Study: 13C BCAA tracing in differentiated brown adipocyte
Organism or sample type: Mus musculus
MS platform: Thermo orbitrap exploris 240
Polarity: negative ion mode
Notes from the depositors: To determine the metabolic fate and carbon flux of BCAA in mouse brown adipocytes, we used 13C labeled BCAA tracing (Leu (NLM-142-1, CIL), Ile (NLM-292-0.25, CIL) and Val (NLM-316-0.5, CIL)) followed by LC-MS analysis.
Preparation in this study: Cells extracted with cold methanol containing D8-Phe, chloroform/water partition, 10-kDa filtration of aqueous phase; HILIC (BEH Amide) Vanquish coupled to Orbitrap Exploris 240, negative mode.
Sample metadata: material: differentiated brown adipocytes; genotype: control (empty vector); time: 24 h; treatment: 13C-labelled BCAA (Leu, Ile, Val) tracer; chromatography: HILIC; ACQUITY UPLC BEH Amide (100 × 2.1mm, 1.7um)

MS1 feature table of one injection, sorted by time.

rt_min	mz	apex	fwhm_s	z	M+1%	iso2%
3.11	235.1817	8.4e4	29	-	-	-
3.11	271.0760	7.6e4	7	-	-	-
3.12	370.1075	7.7e5	12	1	16	5
3.12	389.1150	3.0e5	8	1	19	-
3.12	403.1000	2.3e5	8	1	18	-
3.12	485.1602	2.0e5	7	1	24	-
3.12	243.0962	1.7e5	12	-	-	-
3.12	156.0014	1.6e5	22	-	-	-
3.12	229.1346	1.3e5	9	-	-	-
3.12	254.9612	1.1e5	15	-	-	-
3.12	341.1099	8.7e4	9	-	-	-
3.14	201.0257	8.5e5	20	-	-	-
3.14	209.0667	4.3e5	10	-	-	-
3.14	300.0397	3.7e5	16	1	15	-
3.14	287.0862	3.6e5	16	-	-	-
3.14	156.9909	2.6e5	19	-	-	-
3.14	392.0896	2.2e5	10	1	22	-
3.14	131.0350	2.1e5	11	-	-	-
3.15	172.9579	6.0e5	16	-	-	-
3.15	149.0456	5.2e5	11	-	-	-
3.15	179.0381	3.5e5	19	-	-	-
3.15	71.0139	2.9e5	22	-	-	-
3.15	232.9248	1.8e5	16	-	-	-
3.15	166.0146	1.2e5	73	-	-	-
3.15	232.9791	9.0e4	19	-	-	-
3.16	156.9985	9.7e4	17	-	-	-
3.16	163.0401	8.2e4	7	-	-	-
3.16	314.9280	8.1e4	16	-	-	-
3.18	119.0170	2.2e5	19	-	-	-
3.18	236.9924	1.9e5	16	-	-	-
3.18	202.0267	1.0e5	20	-	-	-
3.18	196.9943	1.0e5	16	-	-	-
3.18	104.0620	9.2e4	10	-	-	-
3.19	141.0191	3.0e5	5	-	-	-
3.19	121.0507	2.7e5	6	-	-	-
3.19	114.9948	2.4e5	15	1	15	-
3.19	209.9690	2.4e5	8	-	-	-
3.19	181.0718	2.2e5	6	-	-	-
3.19	341.1449	2.1e5	10	1	17	-
3.19	129.0558	2.1e5	15	-	-	-
3.19	225.9268	1.4e5	22	-	-	-
3.19	203.0232	1.2e5	17	-	-	-
3.19	130.0147	1.0e5	11	-	-	-
3.19	299.0064	8.2e4	13	-	-	-
3.20	167.8366	2.9e5	3	-	-	-
3.20	97.0659	2.3e5	7	-	-	-
3.20	344.1194	2.0e5	11	1	12	-
3.20	109.0408	1.3e5	18	-	-	-
3.20	204.9245	1.0e5	21	-	-	-
3.20	135.0663	9.9e4	6	-	-	-
3.22	185.0223	3.2e5	29	-	-	-
3.22	187.0193	1.1e5	14	-	-	-
3.22	99.0451	8.3e4	11	-	-	-
3.22	159.1027	7.5e4	9	-	-	-
3.23	121.9441	3.6e5	7	-	-	-
3.23	116.9725	3.5e5	9	-	-	-
3.23	365.0705	1.7e5	13	-	-	-
3.23	177.9056	1.3e5	5	-	-	-
3.23	118.9696	1.0e5	7	-	-	-
3.23	135.9210	8.5e4	5	-	-	-
3.23	179.9027	7.9e4	7	-	-	-
3.25	119.9470	1.0e6	7	-	-	-
3.25	127.0168	5.9e5	3	-	-	-
3.25	223.0824	5.2e5	7	1	9	-
3.25	195.9454	2.1e5	6	-	-	-
3.25	124.9841	2.0e5	4	-	-	-
3.25	509.2888	1.9e5	4	1	32	-
3.25	182.9500	1.9e5	6	-	-	-
3.25	157.0273	1.3e5	5	-	-	-
3.25	190.0258	7.6e4	29	-	-	-
3.25	214.0291	7.4e4	66	-	-	-
3.26	167.8367	6.5e5	14	-	-	-
3.26	317.1011	6.1e5	6	1	11	36
3.26	176.0387	5.5e5	9	-	-	-
3.26	304.1127	4.6e5	4	1	16	-
3.26	128.9992	3.7e5	6	-	-	-
3.26	152.8837	3.3e5	5	-	-	-
3.26	260.0348	2.8e5	8	-	-	-
3.26	150.8867	2.7e5	6	-	-	-
3.26	200.0980	2.5e5	3	-	-	-
3.26	247.0218	2.1e5	8	-	-	-
3.26	97.9650	1.9e5	15	-	-	-
3.26	171.8887	1.8e5	5	-	-	-
3.26	192.9586	1.8e5	5	-	-	-
3.26	176.9811	1.4e5	7	-	-	-
3.26	202.0941	1.4e5	4	-	-	-
3.26	237.1013	1.3e5	4	-	-	-
3.26	225.0260	1.3e5	4	-	-	-
3.26	173.8857	1.1e5	5	-	-	-
3.26	223.0289	1.1e5	4	-	-	-
3.26	199.0017	1.0e5	6	-	-	-
3.26	329.1528	1.0e5	13	-	-	-
3.26	210.8423	9.9e4	5	-	-	-
3.26	321.0916	9.4e4	4	-	-	-
3.26	228.0096	9.4e4	14	-	-	-
3.26	166.8605	8.5e4	6	-	-	-
3.26	208.8454	8.3e4	5	-	-	-
3.26	168.9141	8.3e4	7	-	-	-
3.26	311.1019	7.7e4	8	-	-	-
3.27	498.2897	3.7e5	5	1	26	-
3.27	96.9698	3.4e5	8	-	-	-
3.27	226.0125	2.8e5	15	-	-	-
3.27	130.9963	2.2e5	6	-	-	-
3.27	163.8403	2.1e5	12	-	-	-
3.27	165.8374	2.0e5	14	-	-	-
3.27	161.0357	1.4e5	17	-	-	-
3.27	229.0121	1.3e5	14	-	-	-
3.27	98.9668	1.1e5	11	-	-	-
3.27	154.8808	1.0e5	5	-	-	-
3.27	340.0888	8.6e4	7	-	-	-
3.27	301.0698	8.3e4	6	-	-	-
3.27	256.9943	7.9e4	4	-	-	-
3.27	168.8576	7.5e4	4	-	-	-
3.29	115.0037	7.8e5	32	-	-	-
3.29	108.9020	5.2e5	8	-	-	-
3.29	96.9221	3.9e5	8	-	-	-
3.29	130.9573	3.8e5	9	-	-	-
3.29	157.9082	3.3e5	12	1	14	24
3.29	332.0593	3.3e5	19	1	11	36
3.29	144.8697	3.3e5	9	-	-	-
3.29	110.8991	3.0e5	9	-	-	-
3.29	171.8317	2.3e5	10	-	-	-
3.29	132.9544	1.3e5	12	-	-	-
3.29	197.0387	8.1e4	6	-	-	-
3.30	169.8337	5.5e5	16	-	-	-
3.30	359.0833	5.4e5	3	-	-	-
3.30	202.0722	5.4e5	5	-	-	-
3.30	155.9112	4.4e5	13	-	-	-
3.30	146.8668	4.3e5	10	-	-	-
3.30	118.0010	3.5e5	11	-	-	-
3.30	303.0836	2.9e5	7	1	14	-
3.30	367.0450	2.7e5	7	-	-	-
3.30	130.8893	2.6e5	20	-	-	-
3.30	128.8922	2.2e5	23	-	-	-
3.30	369.0605	2.1e5	6	-	-	-
3.30	173.0042	1.8e5	15	-	-	-
3.30	148.8639	1.5e5	8	-	-	-
3.30	361.0803	1.4e5	3	-	-	-
3.30	202.0660	1.1e5	5	-	-	-
3.30	132.8864	9.0e4	17	-	-	-
3.30	202.0552	8.5e4	5	-	-	-
3.30	202.1013	7.9e4	7	-	-	-
3.32	116.0040	4.0e5	14	-	-	-
3.32	129.0139	4.0e5	16	-	-	-
3.32	203.0743	3.3e5	9	-	-	-
3.32	224.0076	1.9e5	11	-	-	-
3.32	287.0904	1.3e5	11	-	-	-
3.33	203.0857	3.2e5	9	-	-	-
3.33	171.0042	1.8e5	15	-	-	-
3.33	169.0072	1.7e5	12	-	-	-
3.33	222.0105	1.5e5	10	-	-	-
3.33	294.0499	1.1e5	7	-	-	-
3.33	173.8291	9.0e4	13	-	-	-
3.33	551.1820	8.0e4	8	-	-	-
3.33	244.0595	7.4e4	5	-	-	-
3.33	170.8333	7.3e4	14	-	-	-
3.35	509.2887	5.9e5	4	-	-	-
3.35	280.0370	5.1e5	7	-	-	-
3.35	282.0494	3.7e5	7	-	-	-
3.35	134.0473	3.1e5	4	-	-	-
3.35	341.0729	2.7e5	5	-	-	-
3.35	282.0336	1.7e5	7	-	-	-
3.35	217.1290	1.5e5	8	-	-	-
3.35	343.0701	1.1e5	4	-	-	-
3.35	291.0754	9.0e4	7	-	-	-
3.35	200.9318	8.5e4	9	-	-	-
3.35	343.4982	8.5e4	7	-	-	-
3.35	200.0564	8.2e4	6	-	-	-
3.35	198.9347	8.0e4	8	-	-	-
3.35	834.0138	7.9e4	10	-	-	-
3.36	198.0176	1.6e5	18	-	-	-
3.36	136.8632	9.0e4	14	-	-	-
3.36	517.9895	8.8e4	23	-	-	-
3.36	162.8425	7.6e4	14	-	-	-
3.36	167.9986	7.5e4	19	-	-	-
3.37	225.0981	7.2e5	10	1	9	-
3.37	203.0867	2.4e5	9	-	-	-
3.37	301.9829	2.0e5	21	-	-	-
3.37	171.8318	1.7e5	8	-	-	-
3.37	199.9703	1.4e5	23	-	-	-
3.37	250.9765	1.4e5	20	-	-	-
3.37	464.9864	1.3e5	15	-	-	-
3.37	296.1271	1.2e5	5	-	-	-
3.37	279.0231	1.0e5	6	-	-	-
3.37	226.0047	9.8e4	12	-	-	-
3.37	299.9858	9.0e4	21	-	-	-
3.39	100.0040	1.0e6	9	1	3	-
3.39	215.0329	1.0e6	10	1	9	34
3.39	481.2573	2.5e5	3	-	-	-
3.39	248.9794	2.4e5	18	-	-	-
3.39	695.3335	1.9e5	22	-	-	-
3.39	462.9893	1.8e5	17	-	-	-
3.39	515.9927	1.1e5	15	-	-	-
3.39	358.1271	1.0e5	13	-	-	-
3.39	834.6791	1.0e5	9	3	86	-
3.39	357.9810	9.8e4	19	-	-	-
3.39	460.9923	9.7e4	21	-	-	-
3.39	463.9880	9.4e4	16	-	-	-
3.39	202.0905	9.1e4	11	-	-	-
3.39	846.0194	8.9e4	8	1	53	107
3.40	193.9791	9.4e5	23	-	-	-
3.40	370.1075	3.7e5	3	-	-	-
3.40	329.4831	3.3e5	16	-	-	-
3.40	208.9346	2.3e5	22	-	-	-
3.40	229.1347	2.2e5	4	-	-	-
3.40	330.4816	2.2e5	22	-	-	-
3.40	838.6726	2.0e5	23	-	-	-
3.40	328.4845	2.0e5	22	-	-	-
3.40	694.6673	1.8e5	23	-	-	-
3.40	166.0179	1.4e5	15	-	-	-
3.40	246.9824	1.3e5	22	-	-	-
3.40	347.0813	1.3e5	3	-	-	-
3.40	783.0068	1.2e5	19	1	47	90
3.40	210.9317	1.2e5	18	-	-	-
3.40	784.3381	1.0e5	23	-	-	-
3.40	487.3057	9.8e4	14	-	-	-
3.40	802.0052	9.7e4	8	-	-	-
3.40	461.9908	9.5e4	15	-	-	-
3.40	785.6694	9.4e4	20	-	-	-
3.40	766.6693	8.5e4	7	-	-	-
3.40	786.3340	8.4e4	5	-	-	-
3.40	426.9878	8.2e4	15	-	-	-
3.42	197.9733	6.0e5	23	-	-	-
3.42	125.9464	3.5e5	22	-	-	-
3.42	838.0069	3.3e5	22	-	-	-
3.42	836.0098	2.7e5	23	1	76	-
3.42	283.0518	2.3e5	7	1	11	-
3.42	106.9228	2.2e5	22	-	-	-
3.42	356.9825	1.8e5	19	-	-	-
3.42	355.9838	1.8e5	18	-	-	-
3.42	839.3384	1.6e5	23	-	-	-
3.42	694.0019	1.6e5	23	-	-	-
3.42	354.9855	1.6e5	18	-	-	-
3.42	127.9435	1.2e5	22	-	-	-
3.42	269.0507	1.2e5	8	-	-	-
3.42	697.3301	1.0e5	21	-	-	-
3.42	91.9667	9.8e4	23	-	-	-
3.42	500.9878	9.4e4	20	-	-	-
3.42	489.4913	9.1e4	8	-	-	-
3.43	87.9726	9.2e5	12	-	-	-
3.43	89.9697	5.9e5	23	-	-	-
3.43	144.9700	5.4e5	23	-	-	-
3.43	74.9402	2.2e5	24	-	-	-
3.43	836.6755	1.9e5	21	3	107	-
3.43	333.0916	1.6e5	3	-	-	-
3.43	497.6592	1.4e5	21	-	-	-
3.43	327.4860	1.2e5	20	-	-	-
3.43	782.3406	8.4e4	21	-	-	-
3.43	407.9888	8.1e4	16	-	-	-
3.43	110.9169	8.1e4	20	-	-	-
3.43	427.6537	8.0e4	18	-	-	-
3.43	305.9769	7.4e4	15	-	-	-
3.44	123.9493	3.3e5	21	-	-	-
3.44	695.9989	2.0e5	19	-	-	-
3.44	498.3250	1.7e5	23	-	-	-
3.44	303.9799	1.6e5	18	-	-	-
3.46	281.0546	6.5e5	7	1	10	-
3.46	190.0371	6.5e5	16	-	-	-
3.46	108.9198	2.2e5	22	-	-	-
3.46	499.6563	1.6e5	21	-	-	-
3.46	331.4801	1.4e5	22	-	-	-
3.46	496.9936	1.0e5	19	-	-	-
3.46	251.0402	9.9e4	7	-	-	-
3.47	498.9906	2.1e5	20	-	-	-
3.47	500.3220	1.4e5	22	-	-	-
3.47	696.6647	1.4e5	23	-	-	-
3.49	693.3361	1.3e5	23	-	-	-
3.49	409.9857	1.0e5	23	-	-	-
3.49	697.9961	8.1e4	22	-	-	-
3.49	676.3337	7.5e4	3	-	-	-
3.50	157.0273	1.1e6	7	1	6	34
3.50	171.8319	1.0e5	6	-	-	-
3.50	273.0748	9.3e4	12	-	-	-
3.51	288.0858	8.9e5	10	-	-	-
3.51	181.0718	3.1e5	7	-	-	-
3.51	290.0829	2.8e5	10	-	-	-
3.51	121.0507	1.1e5	8	-	-	-
3.51	836.5088	1.0e5	13	-	-	-
3.51	224.0280	9.3e4	7	-	-	-
3.51	221.0840	7.8e4	7	-	-	-
3.53	225.0245	4.1e5	7	-	-	-
3.54	195.0300	9.4e4	6	-	-	-
3.57	840.0040	1.4e5	23	-	-	-
3.57	303.0855	1.3e5	8	-	-	-
3.57	837.5078	1.2e5	18	1	81	-
3.57	310.1793	1.1e5	6	-	-	-
3.57	289.0891	9.8e4	10	-	-	-
3.57	692.6705	8.1e4	22	-	-	-
3.58	188.9516	9.1e5	16	-	-	-
3.58	229.1347	2.5e5	4	-	-	-
3.58	192.9456	9.6e4	16	-	-	-
3.58	678.3307	8.3e4	7	-	-	-
3.58	144.9618	8.2e4	15	-	-	-
3.60	87.0088	8.8e5	27	-	-	-
3.60	207.0801	1.4e5	3	-	-	-
3.60	783.6720	1.1e5	22	-	-	-
3.60	136.8632	1.1e5	7	-	-	-
3.60	177.9985	8.7e4	12	-	-	-
3.62	98.0246	7.5e5	3	-	-	-
3.62	190.9487	6.1e5	17	1	8	-
3.62	120.0569	4.1e5	17	-	-	-
3.62	170.9855	1.7e5	3	-	-	-
3.64	98.0611	9.9e4	4	-	-	-
3.65	135.0759	6.3e5	15	-	-	-
3.65	202.1081	3.0e5	5	-	-	-
3.65	179.0488	1.9e5	3	-	-	-
3.65	839.0058	1.4e5	23	2	56	-
3.66	198.9545	2.0e5	10	-	-	-
3.66	252.9417	1.5e5	11	-	-	-
3.66	174.9642	1.3e5	16	-	-	-
3.66	206.0822	7.9e4	6	-	-	-
3.66	244.9855	7.7e4	14	-	-	-
3.68	122.0713	7.5e5	4	1	10	-
3.68	132.8679	5.2e5	14	-	-	-
3.68	117.0194	4.4e5	15	-	-	-
3.68	116.0354	3.6e5	8	-	-	-
3.68	165.0193	2.8e5	7	-	-	-
3.68	118.9926	2.8e5	12	-	-	-
3.68	134.8649	2.6e5	16	-	-	-
3.68	117.0545	1.8e5	4	-	-	-
3.68	134.8662	1.4e5	14	-	-	-
3.68	330.9191	1.3e5	15	-	-	-
3.68	131.0350	9.4e4	8	-	-	-
3.69	128.0354	6.5e5	8	1	7	-
3.69	75.0088	3.9e5	14	-	-	-
3.69	168.9894	2.8e5	12	-	-	-
3.69	88.0040	2.2e5	8	-	-	-
3.69	212.9793	1.6e5	12	-	-	-
3.69	102.0197	1.4e5	8	-	-	-
3.69	145.0507	1.3e5	7	-	-	-
3.69	136.8633	1.2e5	3	-	-	-
3.71	162.9824	1.0e6	12	1	5	-
3.71	156.9123	6.7e5	13	-	-	-
3.71	158.0492	6.6e5	3	-	-	-
3.71	155.9112	4.8e5	3	-	-	-
3.71	157.9082	3.4e5	3	-	-	-
3.71	129.0558	3.1e5	14	-	-	-
3.71	153.9982	2.0e5	3	-	-	-
3.71	267.0909	1.8e5	3	-	-	-
3.71	158.9105	1.7e5	12	-	-	-
3.71	153.0321	1.5e5	5	-	-	-
3.71	158.9092	1.2e5	12	-	-	-
3.71	160.9076	1.1e5	11	-	-	-
3.71	84.9906	9.4e4	11	-	-	-
3.71	126.0309	9.0e4	13	-	-	-
3.72	92.9280	1.1e6	3	-	-	-
3.72	228.0434	1.0e6	6	1	10	39
3.72	190.0371	9.6e5	17	1	7	-
3.72	134.8947	9.6e5	5	-	-	-
3.72	358.1271	7.6e5	3	-	-	-
3.72	220.0650	7.5e5	6	1	6	-
3.72	197.0432	7.4e5	5	-	-	-
3.72	94.9251	6.4e5	4	-	-	-
3.72	170.0239	6.0e5	3	-	-	-
3.72	167.8367	5.8e5	7	-	-	-
3.72	153.9816	4.3e5	8	-	-	-
3.72	159.0299	3.7e5	3	-	-	-
3.72	290.0632	3.6e5	3	1	18	13
3.72	332.0593	3.3e5	3	1	17	-
3.72	136.8917	3.3e5	4	-	-	-
3.72	323.0404	3.3e5	3	-	-	-
3.72	251.0802	3.2e5	3	-	-	-
3.72	203.0743	2.8e5	5	-	-	-
3.72	171.8318	2.6e5	5	-	-	-
3.72	283.2644	2.6e5	40	1	17	-
3.72	74.0247	2.6e5	4	-	-	-
3.72	436.2833	2.5e5	3	1	30	-
3.72	128.9992	2.5e5	3	-	-	-
3.72	172.0210	2.4e5	3	-	-	-
3.72	360.1242	2.2e5	3	-	-	-
3.72	245.0798	1.8e5	3	-	-	-
3.72	203.0854	1.7e5	5	-	-	-
3.72	108.9020	1.7e5	4	-	-	-
3.72	287.0556	1.5e5	3	-	-	-
3.72	272.0544	1.5e5	3	-	-	-
3.72	223.0218	1.5e5	3	-	-	-
3.72	130.9963	1.5e5	3	-	-	-
3.72	192.0303	1.4e5	23	-	-	-
3.72	287.0635	1.4e5	4	-	-	-
3.72	203.0864	1.4e5	5	-	-	-
3.72	96.9222	1.2e5	3	-	-	-
3.72	119.9762	1.1e5	7	-	-	-
3.72	110.8991	1.1e5	3	-	-	-
3.72	173.8290	1.0e5	5	-	-	-
3.72	253.0775	1.0e5	5	-	-	-
3.72	135.8949	1.0e5	4	-	-	-
3.72	323.0226	9.6e4	4	-	-	-
3.72	194.0571	9.5e4	19	-	-	-
3.72	325.0373	9.3e4	4	-	-	-
3.72	365.0147	9.1e4	3	-	-	-
3.72	205.0289	8.9e4	5	-	-	-
3.72	258.0555	8.4e4	3	-	-	-
3.72	173.0042	8.4e4	11	-	-	-
3.72	290.0454	8.3e4	5	-	-	-
3.72	126.9050	8.3e4	5	-	-	-
3.73	119.9471	5.8e5	12	-	-	-
3.73	255.2331	4.8e5	138	1	17	-
3.73	164.0214	1.7e5	44	-	-	-
3.73	350.0587	1.0e5	10	-	-	-
3.73	239.0773	9.8e4	44	-	-	-
